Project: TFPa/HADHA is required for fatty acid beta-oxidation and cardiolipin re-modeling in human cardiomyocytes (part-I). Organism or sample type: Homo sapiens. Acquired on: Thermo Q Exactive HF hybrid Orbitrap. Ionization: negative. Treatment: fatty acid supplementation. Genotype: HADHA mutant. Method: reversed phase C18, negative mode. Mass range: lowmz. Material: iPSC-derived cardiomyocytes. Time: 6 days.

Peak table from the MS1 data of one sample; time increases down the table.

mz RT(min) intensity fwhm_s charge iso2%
220.020 3.85 1.4e5 13 - -
146.024 3.85 1.2e5 3 - -
845.535 3.86 2.9e5 5 1 -
827.507 3.87 1.9e5 3 1 -
542.370 3.87 1.6e5 2 - -
215.900 3.87 1.4e5 6 - -
539.396 3.87 8.4e5 3 1 -
525.380 3.87 6.9e5 3 1 -
515.351 3.87 2.1e5 3 1 -
479.375 3.87 1.2e5 2 - -
877.522 3.88 2.4e5 4 1 -
831.506 3.88 1.6e5 3 1 -
853.478 3.88 1.4e5 3 1 32
523.401 3.89 2.0e5 3 1 -
135.035 3.89 1.4e5 8 - -
881.522 3.90 2.6e5 3 1 -
121.040 3.90 2.2e5 35 - -
509.385 3.90 2.0e5 3 - -
439.284 3.90 1.1e5 5 - -
159.975 3.91 8.4e5 61 - -
769.504 3.91 5.3e5 3 1 -
903.539 3.91 2.2e5 2 - -
107.024 3.91 2.0e5 77 - -
116.933 3.91 1.4e5 13 - -
212.016 3.92 7.7e5 4 - -
212.926 3.92 1.8e5 5 - -
461.364 3.92 1.2e5 2 - -
829.479 3.93 3.6e5 3 1 33
839.506 3.93 2.7e5 4 1 -
134.035 3.93 2.4e5 41 - -
276.874 3.93 1.2e5 4 - -
253.217 3.93 1.1e5 3 - -
853.522 3.93 6.8e5 4 1 18
442.398 3.93 3.7e5 3 1 -
437.400 3.93 3.6e5 3 - -
136.891 3.93 3.3e5 3 - -
694.504 3.93 2.8e5 3 1 -
192.880 3.93 2.2e5 3 - -
856.496 3.93 2.0e5 4 - -
935.527 3.93 1.6e5 3 1 -
921.509 3.93 1.3e5 2 - -
117.045 3.93 1.3e5 27 - -
192.885 3.93 1.2e5 3 - -
135.894 3.94 1.2e5 2 - -
537.380 3.95 8.0e5 3 1 -
523.364 3.95 5.0e5 3 1 -
907.536 3.96 3.0e5 4 1 -
215.897 3.96 1.5e5 23 - -
208.353 3.96 1.5e5 26 - -
171.067 3.96 1.3e5 7 - -
325.311 3.97 1.1e6 3 1 -
807.505 3.98 5.0e5 7 1 -
134.071 3.98 1.2e5 12 - -
590.420 3.99 3.2e5 3 1 -
459.327 3.99 2.7e5 3 - -
915.478 3.99 2.2e5 3 1 -
939.524 3.99 7.0e5 4 1 20
135.035 3.99 1.7e5 8 - -
214.380 3.99 1.4e5 4 - -
1021.526 3.99 1.4e5 3 - -
212.019 4.00 7.6e5 4 - -
925.508 4.01 1.7e5 3 1 -
212.093 4.02 2.7e5 24 - -
693.473 4.02 1.3e5 2 - -
1007.511 4.02 1.3e5 3 - -
832.515 4.02 1.2e5 2 - -
136.891 4.02 4.5e5 5 - -
135.894 4.02 2.1e5 3 - -
523.401 4.02 1.9e5 3 - -
115.075 4.02 1.4e5 3 - -
942.497 4.02 1.3e5 6 - -
509.385 4.02 1.1e5 2 - -
212.129 4.03 7.2e5 3 - -
450.315 4.05 6.3e5 7 - -
122.968 4.05 3.0e5 3 - -
592.435 4.05 2.3e5 3 1 -
508.350 4.05 1.8e5 38 - -
288.031 4.05 1.6e5 11 - -
921.461 4.05 1.5e5 2 - -
1047.541 4.05 1.4e5 4 - -
345.138 4.05 1.3e5 5 - -
508.375 4.05 1.3e5 2 - -
282.252 4.05 1.2e5 4 - -
759.519 4.05 1.2e5 2 1 -
658.400 4.05 1.2e5 5 1 -
1033.526 4.05 1.1e5 4 - -
965.539 4.06 8.0e5 5 1 27
983.461 4.06 7.1e5 3 1 29
733.551 4.06 4.4e5 3 1 -
220.884 4.06 3.2e5 3 - -
493.360 4.06 2.6e5 8 1 -
941.494 4.06 2.0e5 5 - -
782.499 4.06 1.8e5 4 1 -
220.891 4.06 1.7e5 3 - -
221.135 4.06 1.7e5 3 - -
445.369 4.06 1.7e5 3 - -
465.326 4.06 1.2e5 4 - -
451.311 4.06 1.2e5 4 - -
121.028 4.06 1.2e5 8 - -
359.153 4.06 1.2e5 3 - -
719.537 4.06 1.2e5 4 - -
951.523 4.06 2.8e5 4 1 -
339.200 4.06 1.1e5 5 - -
803.198 4.07 6.7e5 2 1 49
212.021 4.07 6.6e5 7 - -
313.079 4.07 6.2e5 2 1 -
897.460 4.07 3.3e5 3 1 -
158.938 4.07 2.1e5 6 - -
149.009 4.07 1.8e5 2 - -
468.406 4.07 1.1e5 2 - -
223.028 4.08 9.7e5 2 - -
212.133 4.08 6.8e5 5 - -
240.058 4.08 3.9e5 2 - -
241.056 4.08 3.4e5 2 - -
132.056 4.08 3.0e5 30 - -
166.040 4.08 2.1e5 3 - -
156.056 4.08 1.7e5 34 - -
224.028 4.08 1.3e5 2 - -
968.512 4.08 1.2e5 4 - -
473.283 4.08 1.1e5 4 - -
909.552 4.09 8.5e5 4 1 15
120.056 4.09 4.7e5 43 - -
159.978 4.09 2.3e5 49 - -
118.040 4.10 4.7e5 57 - -
116.927 4.11 9.9e5 10 - -
808.514 4.11 3.9e5 5 1 9
758.499 4.11 2.7e5 6 1 -
212.056 4.11 2.2e5 15 - -
941.540 4.11 2.1e5 3 1 -
208.350 4.11 1.4e5 3 - -
215.900 4.12 1.3e5 3 - -
769.504 4.12 3.2e5 3 1 -
127.000 4.13 8.0e5 3 - -
721.503 4.13 2.7e5 3 - -
719.488 4.13 1.8e5 8 1 -
848.553 4.13 1.4e5 3 - -
212.130 4.14 7.6e5 8 - -
481.331 4.14 1.7e5 5 - -
745.551 4.15 3.7e5 3 1 -
795.519 4.15 2.4e5 3 1 -
279.233 4.15 1.5e5 6 - -
675.390 4.15 1.5e5 5 - -
736.515 4.16 3.6e5 3 1 -
784.515 4.16 2.5e5 9 - -
122.035 4.16 2.3e5 26 - -
276.875 4.16 1.7e5 4 - -
243.953 4.16 1.7e5 8 - -
521.385 4.16 1.6e5 2 - -
461.364 4.16 1.5e5 3 - -
445.354 4.16 1.4e5 7 1 -
282.252 4.16 1.4e5 3 - -
433.336 4.17 7.5e5 5 1 -
212.016 4.17 6.2e5 3 - -
722.502 4.17 1.6e5 4 - -
276.992 4.17 1.3e5 5 - -
930.353 4.18 6.5e5 4 1 19
112.984 4.18 3.5e5 16 - -
331.267 4.18 3.4e5 7 1 -
657.203 4.18 2.8e5 3 1 -
414.169 4.18 2.3e5 3 - -
420.323 4.18 1.6e5 3 - -
103.043 4.18 1.6e5 3 - -
672.417 4.18 1.5e5 6 - -
194.905 4.18 1.4e5 3 - -
397.178 4.18 1.4e5 2 - -
383.175 4.18 1.4e5 3 - -
286.112 4.18 1.4e5 4 - -
359.154 4.18 1.3e5 6 - -
379.269 4.18 1.3e5 4 - -
171.138 4.18 1.2e5 5 - -
103.155 4.18 1.1e5 3 - -
745.504 4.19 1.0e6 3 1 -
394.263 4.19 6.4e5 11 1 -
139.006 4.19 4.6e5 27 - -
501.380 4.19 4.4e5 3 1 -
119.946 4.19 3.4e5 4 - -
393.285 4.19 2.7e5 6 - -
202.987 4.19 2.7e5 8 - -
199.170 4.19 2.6e5 4 - -
269.249 4.19 2.3e5 7 - -
127.037 4.19 1.8e5 2 - -
847.550 4.19 1.6e5 7 - -
411.195 4.19 1.5e5 2 - -
220.971 4.19 1.4e5 3 - -
637.174 4.19 1.4e5 3 - -
188.971 4.19 1.2e5 4 - -
226.090 4.19 1.2e5 4 - -
121.943 4.19 1.2e5 3 - -
141.052 4.19 1.5e5 4 - -
171.102 4.19 1.4e5 6 - -
451.310 4.19 1.4e5 4 - -
116.927 4.20 9.4e5 14 - -
829.523 4.20 2.5e5 3 1 -
586.328 4.20 1.8e5 3 - -
311.169 4.20 1.7e5 7 - -
451.416 4.20 1.6e5 3 - -
311.296 4.20 1.2e5 5 - -
116.920 4.21 2.0e5 3 - -
102.931 4.21 1.9e5 53 - -
766.504 4.21 1.9e5 3 - -
117.927 4.21 1.3e5 2 - -
211.229 4.22 2.0e5 3 - -
212.927 4.22 1.7e5 5 - -
208.350 4.22 1.3e5 4 - -
843.540 4.23 3.4e5 3 1 -
771.520 4.23 2.8e5 4 1 -
871.535 4.23 3.2e5 3 1 -
888.561 4.23 1.3e5 3 - -
1179.739 4.24 6.6e5 4 1 22
116.933 4.24 1.4e5 12 - -
211.226 4.24 1.2e5 2 - -
212.100 4.25 1.3e5 15 - -
105.045 4.25 1.2e5 6 - -
272.096 4.25 1.3e5 3 - -
345.137 4.25 1.2e5 5 - -
873.461 4.26 9.8e5 3 1 21
212.018 4.26 8.2e5 9 1 -
855.538 4.26 7.8e5 4 1 20
193.384 4.26 4.0e5 3 - -
841.522 4.26 3.2e5 4 1 -
114.935 4.26 2.6e5 29 - -
193.389 4.26 2.0e5 4 - -
193.635 4.26 1.8e5 3 - -
792.520 4.26 1.8e5 5 1 -
379.269 4.26 1.3e5 3 - -
773.146 4.26 1.2e5 2 - -
255.073 4.26 1.2e5 5 - -
158.938 4.27 1.7e5 12 - -
869.556 4.28 8.5e5 4 1 -
136.891 4.28 5.2e5 2 - -
762.531 4.28 3.8e5 7 - -
135.894 4.28 2.3e5 2 - -
831.493 4.28 2.0e5 5 1 -
142.040 4.28 1.9e5 62 - -
799.535 4.28 1.8e5 2 - -
858.513 4.28 1.3e5 5 - -
263.950 4.28 1.2e5 7 - -
812.547 4.29 9.4e5 3 1 16
811.551 4.29 2.4e5 3 - -
417.338 4.29 2.2e5 3 1 -
833.522 4.29 1.5e5 2 - -
937.542 4.29 1.2e5 3 1 -
212.927 4.29 1.9e5 5 - -
895.572 4.29 1.2e5 4 - -
212.056 4.30 2.5e5 6 - -
212.128 4.31 5.8e5 4 - -
763.534 4.31 1.6e5 7 1 -
134.035 4.32 2.4e5 24 - -
115.920 4.32 9.6e5 19 - -
146.965 4.32 4.5e5 6 - -
130.040 4.32 4.1e5 42 - -
747.567 4.32 3.5e5 4 1 -
941.539 4.32 3.4e5 3 1 -
108.019 4.32 1.3e5 2 - -
917.495 4.32 1.2e5 3 - -
733.552 4.33 1.1e5 3 - -
212.048 4.33 1.1e5 4 - -
111.019 4.34 1.2e5 10 - -
395.266 4.35 1.6e5 2 - -
481.331 4.35 1.5e5 6 - -
131.035 4.35 1.5e5 2 - -
909.552 4.36 4.2e5 3 1 -
823.551 4.36 3.2e5 4 - -
779.594 4.36 1.2e5 3 - -
212.055 4.36 2.2e5 2 - -
508.350 4.36 1.8e5 10 1 -
451.311 4.36 1.3e5 7 - -
215.896 4.37 1.4e5 6 - -
212.015 4.38 5.4e5 5 - -
911.567 4.39 9.2e5 4 1 20
521.385 4.39 2.5e5 4 - -
123.055 4.39 1.4e5 5 - -
734.499 4.39 1.2e5 3 - -
212.020 4.40 8.0e5 3 1 -
917.540 4.41 3.3e5 4 1 -
856.512 4.41 2.2e5 4 1 -
935.461 4.41 1.6e5 3 1 -
118.040 4.42 5.1e5 7 - -
136.891 4.42 3.7e5 6 - -
139.006 4.42 3.3e5 3 - -
122.968 4.42 2.7e5 4 - -
525.464 4.43 6.8e5 3 1 -
777.578 4.43 5.0e5 3 1 -
539.480 4.44 7.8e5 4 1 -
967.555 4.44 7.3e5 6 1 16
953.538 4.44 2.4e5 6 1 -
311.169 4.44 2.0e5 8 - -
763.563 4.44 1.3e5 3 1 -
213.135 4.45 1.1e5 14 - -
221.388 4.45 6.7e5 4 - -
221.639 4.45 3.7e5 4 - -
221.395 4.45 3.4e5 4 - -
886.031 4.45 1.9e5 4 - -
221.645 4.45 1.8e5 4 - -
339.200 4.45 1.7e5 7 - -
521.385 4.45 1.6e5 4 - -
961.477 4.45 1.2e5 2 - -
383.175 4.46 1.7e5 8 - -
212.100 4.46 1.3e5 4 - -
212.015 4.47 6.7e5 11 - -
672.416 4.47 1.7e5 4 - -
885.049 4.47 1.4e5 4 - -
212.059 4.48 3.9e5 41 - -
824.547 4.48 3.8e5 6 - -
158.938 4.48 1.4e5 5 - -
494.360 4.50 1.4e5 2 - -
211.226 4.50 1.4e5 5 - -
465.431 4.51 1.8e5 7 1 -
255.073 4.51 1.3e5 7 - -
477.344 4.51 1.1e5 7 - -
814.562 4.52 8.0e5 3 1 11
832.512 4.52 2.2e5 4 1 -
445.369 4.52 2.0e5 3 - -
345.137 4.52 1.7e5 4 - -
508.375 4.52 1.6e5 8 - -
420.323 4.52 1.4e5 6 - -
465.326 4.52 1.4e5 8 - -
451.310 4.52 1.4e5 3 - -
473.282 4.52 1.3e5 6 - -
223.028 4.52 9.2e5 3 - -
864.578 4.52 8.8e5 5 - -
829.523 4.52 3.6e5 3 - -
850.561 4.52 3.1e5 4 1 12
186.880 4.52 2.1e5 3 - -
866.583 4.52 1.7e5 4 - -
315.076 4.52 1.6e5 3 - -
224.028 4.52 1.4e5 2 - -
434.338 4.52 1.4e5 9 - -
943.554 4.52 1.3e5 3 - -
815.507 4.52 1.3e5 2 - -
212.928 4.52 1.2e5 5 - -
208.350 4.52 1.2e5 4 - -
186.885 4.52 1.2e5 2 - -
877.217 4.53 5.1e5 3 1 67
240.059 4.53 4.0e5 3 - -
297.047 4.53 1.4e5 3 - -
165.040 4.54 8.9e5 3 - -
344.136 4.55 8.2e5 25 - -
865.581 4.55 5.0e5 5 - -
241.056 4.55 3.0e5 3 - -
314.078 4.55 2.8e5 3 - -
417.322 4.55 1.7e5 8 - -
171.067 4.55 1.3e5 4 - -
225.025 4.55 1.2e5 2 - -
826.566 4.56 7.2e5 5 1 13
858.527 4.56 4.4e5 4 1 -
132.056 4.56 2.9e5 11 - -
658.401 4.56 1.4e5 8 - -
118.040 4.56 4.6e5 16 - -
481.331 4.56 1.2e5 5 - -
116.927 4.57 4.3e5 9 - -
736.494 4.58 6.5e5 3 1 7
136.891 4.58 5.2e5 3 - -
367.244 4.58 4.1e5 4 1 -
808.513 4.58 2.6e5 3 - -
139.006 4.58 2.6e5 3 - -
135.894 4.58 1.7e5 4 - -
873.549 4.59 6.6e5 2 1 7
845.556 4.59 3.2e5 3 1 -
212.097 4.59 1.5e5 13 - -
799.549 4.60 1.8e5 3 - -
215.898 4.60 1.6e5 11 - -
208.352 4.60 1.5e5 17 - -
212.099 4.61 1.3e5 8 - -
212.133 4.62 7.2e5 4 - -
797.535 4.62 3.4e5 4 1 -
737.538 4.63 7.4e5 5 1 35
800.547 4.63 6.5e5 9 1 29
871.572 4.63 5.7e5 6 1 -
190.395 4.63 5.7e5 2 - -
190.401 4.63 3.1e5 2 - -
190.646 4.63 2.8e5 2 - -
897.588 4.63 2.7e5 2 1 -
851.583 4.63 2.2e5 2 - -
616.472 4.63 1.9e5 2 - -
393.295 4.63 1.9e5 3 - -
212.925 4.63 1.7e5 4 - -
190.652 4.63 1.6e5 2 - -
186.892 4.63 1.3e5 2 - -
304.251 4.63 1.1e5 3 - -
829.571 4.63 4.5e5 6 1 -
816.568 4.63 4.4e5 3 - -
843.586 4.63 4.3e5 5 1 -
765.561 4.63 2.7e5 2 - -
171.138 4.63 1.5e5 9 - -
593.123 4.63 1.3e5 3 - -
212.131 4.64 8.6e5 19 - -
171.102 4.64 1.6e5 9 - -
121.040 4.66 2.0e5 14 - -
145.051 4.66 1.5e5 4 - -
369.159 4.67 1.3e5 3 - -
864.575 4.68 6.2e5 5 1 -
822.565 4.68 3.9e5 6 1 -
969.571 4.68 2.6e5 2 1 -
129.055 4.68 1.2e5 3 - -
302.089 4.69 2.6e5 15 - -
146.035 4.69 1.5e5 3 - -
272.096 4.69 1.2e5 8 - -
135.894 4.69 3.9e5 2 - -
445.354 4.69 1.7e5 8 - -
